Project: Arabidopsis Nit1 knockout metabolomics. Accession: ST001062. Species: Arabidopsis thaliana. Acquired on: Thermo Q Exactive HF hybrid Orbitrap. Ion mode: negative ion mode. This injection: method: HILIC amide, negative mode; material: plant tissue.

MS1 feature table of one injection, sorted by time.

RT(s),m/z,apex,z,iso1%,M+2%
288,144.001,1.2e6,-,-,-
288,356.030,3.5e5,-,-,-
288,478.104,3.8e6,1,19,-
288,197.056,7.0e5,1,5,-
288,312.095,5.4e5,-,-,-
288,149.045,3.2e5,-,-,-
288,642.205,3.1e5,-,-,-
288,245.078,2.7e5,-,-,-
288,625.215,6.5e5,1,30,17
289,83.013,1.1e6,-,-,-
289,179.055,5.0e5,-,-,-
289,119.027,3.5e5,-,-,-
289,187.860,3.0e5,-,-,-
290,101.023,1.3e6,-,-,-
290,100.003,1.1e6,-,-,-
290,132.867,7.5e5,-,-,-
290,134.864,5.3e5,-,-,-
290,195.106,4.5e5,1,16,-
290,327.130,3.8e5,-,-,-
290,130.022,5.7e5,-,-,-
291,85.028,2.1e6,-,-,-
291,339.093,1.2e6,1,13,-
291,83.013,9.3e5,-,-,-
291,379.125,6.2e5,-,-,-
291,179.038,4.3e5,-,-,-
291,325.078,3.6e5,-,-,-
291,159.029,2.8e5,-,-,-
291,331.104,2.7e5,-,-,-
291,433.208,2.6e5,1,19,-
291,385.151,2.3e6,1,19,2
291,121.028,8.8e5,-,-,-
291,444.137,5.3e5,-,-,-
291,312.138,2.7e5,-,-,-
293,112.987,3.7e6,-,-,-
293,91.002,1.9e6,-,-,-
293,212.075,3.6e6,-,-,-
294,311.135,1.6e6,-,-,-
294,161.968,7.5e5,-,-,-
294,335.135,2.8e5,-,-,-
294,85.028,1.6e6,-,-,-
